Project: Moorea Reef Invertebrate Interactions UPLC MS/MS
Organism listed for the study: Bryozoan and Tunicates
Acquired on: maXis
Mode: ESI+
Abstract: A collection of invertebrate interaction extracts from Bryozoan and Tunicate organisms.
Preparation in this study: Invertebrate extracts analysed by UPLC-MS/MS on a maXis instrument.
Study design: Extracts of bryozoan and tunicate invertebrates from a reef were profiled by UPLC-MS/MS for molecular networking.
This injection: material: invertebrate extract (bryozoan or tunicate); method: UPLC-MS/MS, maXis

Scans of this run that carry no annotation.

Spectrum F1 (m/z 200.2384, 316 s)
dominant (33-100%): 86.8745 / 115.9775 / 122.9481 / 151.1158 / 156.9604 / 174.9727
intermediate (8-33%): 105.0314 / 106.9932 / 116.9284 / 120.9520 / 124.9458 / 126.0442 / 134.9436 / 136.9392 / 138.9573 / 139.9651 / 140.9552 / 142.9504 / 149.9932 / 150.9570 / 153.0659 / 157.9719 / 158.9699 / 165.9778 / 168.9299 / 176.9798 / 192.9914 / 194.9859

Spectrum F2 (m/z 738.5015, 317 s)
dominant (33-100%): 437.1936 / 438.1949
intermediate (8-33%): 439.1992
minor (0-8%): 211.7803 / 244.7445 / 277.1671 / 325.2842 / 334.9763 / 351.2893 / 359.0408 / 359.8625 / 377.2157 / 388.9250 / 398.2451 / 401.1877 / 440.6987 / 450.8568 / 454.1612 / 527.1939 / 562.2417 / 588.3205 / 602.7505 / 625.2728 / 637.7382 / 652.8601 / 670.3511 / 694.4584 / 738.5031

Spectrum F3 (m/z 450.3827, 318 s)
dominant (33-100%): 300.2844 / 388.3422 / 450.3809
intermediate (8-33%): 60.9459 / 136.9370 / 147.1159 / 167.0328 / 198.9639 / 203.1377 / 254.1619 / 258.2688 / 269.1954 / 293.1257 / 295.2339 / 296.8698 / 304.8909 / 326.8717 / 327.8793 / 339.2690 / 341.1786 / 341.2340 / 359.2519 / 368.2038 / 389.3802 / 390.2127 / 398.3443 / 420.8316 / 428.1957

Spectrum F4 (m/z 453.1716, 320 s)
dominant (33-100%): 104.1084 / 123.1162 / 161.1298 / 184.0727 / 201.1186 / 229.1355 / 237.0915 / 239.1171 / 242.0323 / 273.8820 / 277.1868 / 282.9184 / 300.8478 / 316.7281 / 323.0780 / 328.2430 / 330.0508 / 332.8789 / 338.8824 / 359.8701 / 361.3356 / 405.2332 / 414.8728 / 417.8621 / 436.1673 / 450.9283 / 451.1987 / 453.1692

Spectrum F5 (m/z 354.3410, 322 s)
dominant (33-100%): 96.0436 / 98.0952 / 101.0704 / 109.1021 / 118.0712 / 119.0869 / 135.0791 / 202.8940 / 204.9020 / 212.9165 / 215.0229 / 222.9073 / 225.1161 / 230.9971 / 240.9477 / 243.1199 / 250.9569 / 278.9400 / 281.0049 / 288.9049 / 296.9075 / 306.1251 / 311.1779 / 313.1985 / 336.3323 / 337.9388 / 338.3447 / 352.3227

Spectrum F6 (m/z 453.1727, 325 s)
dominant (33-100%): 104.1060 / 107.0878 / 120.0851 / 125.0035 / 129.0699 / 136.0746 / 144.0655 / 172.8140 / 184.0456 / 184.0719 / 185.0751 / 213.1367 / 247.0552 / 249.1731 / 250.9060 / 267.9987 / 279.1072 / 296.0440 / 323.2208 / 325.0936 / 340.8806 / 351.1840 / 359.1797 / 363.2016 / 364.0740 / 393.8430 / 432.8791 / 450.3833

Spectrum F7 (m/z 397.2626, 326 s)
dominant (33-100%): 107.0534 / 149.0589 / 163.1100 / 219.1693 / 267.1201
intermediate (8-33%): 62.9842 / 107.0838 / 118.0754 / 124.9769 / 127.0107 / 133.1120 / 143.1194 / 159.0841 / 161.0776 / 188.8718 / 201.0932 / 209.0479 / 241.1574 / 246.9554 / 250.1695 / 263.8861 / 268.1274 / 281.7320 / 316.3423 / 323.1799 / 330.0797 / 337.8726 / 365.1604

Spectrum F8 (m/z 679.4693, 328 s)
dominant (33-100%): 236.1615 / 365.9288 / 437.1857 / 463.3029 / 475.1811 / 503.4929 / 503.7674 / 521.5052 / 542.4891 / 554.4774
intermediate (8-33%): 135.0050 / 163.1560 / 209.1257 / 263.2566 / 332.2008 / 368.3196 / 418.8264 / 438.1927 / 439.1300 / 492.2009 / 520.5428 / 542.2932 / 548.7830 / 552.7833 / 564.7486 / 587.1583 / 597.0118 / 619.7395

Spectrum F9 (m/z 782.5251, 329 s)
dominant (33-100%): 368.3119
intermediate (8-33%): 200.1805 / 369.3167 / 437.1942 / 438.2025 / 658.9267
minor (0-8%): 161.0996 / 177.0260 / 213.1544 / 227.1468 / 306.0763 / 318.1103 / 337.1420 / 343.0547 / 343.1542 / 362.8421 / 368.2190 / 369.1547 / 370.3220 / 412.3350 / 439.1801 / 486.2839 / 557.5400 / 604.2015 / 613.2258 / 649.1807 / 664.2882 / 762.3943

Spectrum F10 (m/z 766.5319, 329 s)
dominant (33-100%): 437.1884
intermediate (8-33%): 136.0911 / 184.0782 / 200.9608 / 258.2528 / 292.2002 / 343.3459 / 387.0366 / 392.2662 / 435.8269 / 437.2898 / 438.2039 / 490.3274 / 502.2552 / 521.8097 / 533.2438 / 535.8051 / 578.5535 / 580.1668 / 586.7294 / 596.4919 / 612.2510 / 654.7213 / 666.3249 / 667.7786 / 678.7245 / 721.7353 / 763.4931

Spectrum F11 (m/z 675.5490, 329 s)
dominant (33-100%): 100.9903 / 117.0898 / 149.0157 / 175.1300 / 204.0827 / 221.1201 / 247.2056 / 258.2788 / 258.3103 / 264.2709 / 280.2636 / 282.2851 / 308.2096 / 311.2970 / 422.3344 / 427.9117 / 437.1885 / 438.2020 / 439.2025 / 492.6953 / 502.4935 / 520.5090 / 521.5059 / 522.5369 / 538.5110 / 566.1439 / 601.1644
intermediate (8-33%): 229.1266

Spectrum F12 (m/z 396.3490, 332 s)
dominant (33-100%): 105.0683 / 161.1023 / 220.0893 / 254.2477 / 259.1686 / 294.9095 / 336.3252 / 396.3505
intermediate (8-33%): 112.0806 / 135.1205 / 140.9530 / 157.1034 / 167.0406 / 173.1257 / 196.1127 / 203.1166 / 205.0330 / 213.1430 / 217.1954 / 236.9050 / 242.9029 / 260.9160 / 323.2715 / 335.7377 / 337.3322 / 361.1886 / 372.8865 / 380.8904
